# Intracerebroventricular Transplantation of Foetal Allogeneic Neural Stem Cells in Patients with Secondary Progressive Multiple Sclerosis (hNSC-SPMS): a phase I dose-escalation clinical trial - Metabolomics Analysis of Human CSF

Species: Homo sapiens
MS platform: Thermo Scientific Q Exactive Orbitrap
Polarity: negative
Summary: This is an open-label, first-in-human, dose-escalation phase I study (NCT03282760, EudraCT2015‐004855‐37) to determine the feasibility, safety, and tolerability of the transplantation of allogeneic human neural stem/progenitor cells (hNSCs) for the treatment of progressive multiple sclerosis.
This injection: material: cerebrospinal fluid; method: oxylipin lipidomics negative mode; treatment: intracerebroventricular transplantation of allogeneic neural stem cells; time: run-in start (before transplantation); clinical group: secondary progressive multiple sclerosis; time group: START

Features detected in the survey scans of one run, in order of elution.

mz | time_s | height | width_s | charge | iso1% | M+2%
300.026 | 316 | 2.5e5 | 5 | - | - | -
160.892 | 316 | 5.1e4 | 25 | - | - | -
102.955 | 316 | 4.0e4 | 24 | - | - | -
161.893 | 316 | 2.5e4 | 24 | - | - | -
519.103 | 316 | 1.3e5 | 1 | 1 | 39 | -
321.210 | 316 | 1.0e5 | 2 | - | - | -
155.081 | 317 | 9.5e4 | 1 | - | - | -
115.039 | 317 | 7.4e4 | 5 | - | - | -
282.994 | 317 | 1.8e5 | 3 | - | - | -
127.050 | 317 | 1.6e5 | 2 | - | - | -
159.975 | 317 | 1.3e5 | 3 | - | - | -
436.083 | 317 | 1.0e5 | 6 | - | - | -
598.130 | 317 | 9.5e4 | 4 | - | - | -
587.135 | 317 | 8.6e4 | 3 | - | - | -
164.817 | 317 | 2.4e5 | 3 | - | - | -
223.675 | 317 | 2.4e5 | 2 | - | - | -
239.669 | 317 | 2.3e5 | 3 | - | - | -
297.582 | 317 | 1.8e5 | 3 | - | - | -
240.663 | 317 | 1.6e5 | 3 | - | - | -
221.048 | 317 | 1.6e5 | 3 | - | - | -
639.182 | 317 | 1.5e5 | 4 | - | - | -
240.669 | 317 | 1.2e5 | 4 | - | - | -
577.106 | 317 | 1.2e5 | 4 | - | - | -
192.980 | 317 | 8.5e4 | 4 | - | - | -
301.041 | 317 | 1.8e5 | 3 | - | - | -
133.068 | 317 | 1.6e5 | 3 | - | - | -
224.675 | 317 | 1.5e5 | 3 | - | - | -
582.606 | 317 | 1.4e5 | 3 | - | - | -
579.689 | 317 | 1.1e5 | 2 | - | - | -
101.932 | 317 | 8.1e4 | 4 | - | - | -
624.151 | 317 | 6.6e4 | 3 | - | - | -
136.047 | 318 | 2.5e5 | 3 | - | - | -
164.820 | 318 | 2.0e5 | 2 | - | - | -
242.039 | 318 | 1.8e5 | 3 | - | - | -
507.030 | 318 | 8.0e4 | 5 | - | - | -
162.019 | 318 | 6.7e4 | 4 | - | - | -
576.108 | 318 | 2.9e5 | 3 | - | - | -
150.988 | 318 | 1.6e5 | 3 | - | - | -
287.062 | 318 | 1.7e5 | 3 | - | - | -
167.019 | 318 | 1.3e5 | 4 | - | - | -
640.183 | 318 | 1.2e5 | 2 | - | - | -
156.980 | 318 | 8.0e4 | 5 | - | - | -
151.050 | 318 | 6.7e4 | 3 | - | - | -
509.064 | 319 | 2.8e5 | 3 | 1 | 42 | 34
553.110 | 319 | 1.6e5 | 2 | 1 | 48 | -
391.019 | 319 | 1.4e5 | 2 | - | - | -
599.114 | 319 | 1.2e5 | 2 | - | - | -
449.312 | 319 | 1.2e5 | 3 | - | - | -
387.097 | 319 | 9.7e4 | 4 | - | - | -
419.051 | 319 | 8.2e4 | 3 | - | - | -
126.055 | 319 | 8.0e4 | 5 | - | - | -
248.960 | 319 | 7.7e4 | 15 | - | - | -
531.046 | 319 | 1.1e5 | 3 | - | - | -
171.027 | 319 | 7.0e4 | 17 | - | - | -
125.034 | 319 | 4.0e4 | 3 | - | - | -
567.089 | 319 | 2.2e5 | 4 | 1 | 46 | 41
238.959 | 319 | 8.3e4 | 2 | - | - | -
495.049 | 320 | 8.3e4 | 2 | - | - | -
377.003 | 320 | 7.5e4 | 2 | - | - | -
635.061 | 320 | 5.1e4 | 3 | - | - | -
210.066 | 320 | 4.5e4 | 3 | - | - | -
595.101 | 320 | 1.0e5 | 2 | 1 | 48 | 51
451.023 | 320 | 6.2e4 | 2 | - | - | -
157.097 | 320 | 4.8e4 | 3 | - | - | -
731.177 | 320 | 4.8e4 | 3 | - | - | -
494.070 | 320 | 3.4e4 | 3 | - | - | -
606.379 | 320 | 2.7e4 | 3 | - | - | -
433.011 | 320 | 1.3e5 | 2 | 1 | 24 | -
326.187 | 320 | 1.0e5 | 6 | - | - | -
656.160 | 320 | 9.5e4 | 11 | - | - | -
607.470 | 320 | 9.4e4 | 3 | - | - | -
171.102 | 320 | 8.9e4 | 8 | - | - | -
189.008 | 320 | 7.3e4 | 14 | - | - | -
312.506 | 320 | 5.6e4 | 2 | - | - | -
651.087 | 320 | 4.5e4 | 2 | - | - | -
215.009 | 320 | 4.2e4 | 4 | - | - | -
127.037 | 320 | 3.2e4 | 3 | - | - | -
243.035 | 320 | 3.2e4 | 2 | - | - | -
658.158 | 320 | 3.1e4 | 6 | - | - | -
121.039 | 320 | 3.0e4 | 16 | - | - | -
650.090 | 320 | 3.0e4 | 2 | - | - | -
351.251 | 320 | 2.6e4 | 3 | - | - | -
300.025 | 321 | 3.1e5 | 3 | - | - | -
301.023 | 321 | 2.4e5 | 3 | - | - | -
301.005 | 321 | 5.1e4 | 3 | - | - | -
299.259 | 321 | 5.1e4 | 3 | - | - | -
225.377 | 321 | 4.4e4 | 2 | - | - | -
731.067 | 321 | 4.0e4 | 4 | - | - | -
153.066 | 321 | 3.2e4 | 3 | - | - | -
226.007 | 321 | 3.1e4 | 3 | - | - | -
121.028 | 321 | 4.6e4 | 17 | - | - | -
127.086 | 321 | 2.8e4 | 6 | - | - | -
128.958 | 321 | 2.8e4 | 2 | - | - | -
197.093 | 321 | 2.8e4 | 3 | - | - | -
233.028 | 321 | 2.7e4 | 2 | - | - | -
122.035 | 321 | 2.6e4 | 4 | - | - | -
282.995 | 321 | 8.1e4 | 3 | - | - | -
302.023 | 321 | 3.2e4 | 2 | - | - | -
169.097 | 321 | 2.7e4 | 13 | - | - | -
158.892 | 321 | 2.7e4 | 4 | - | - | -
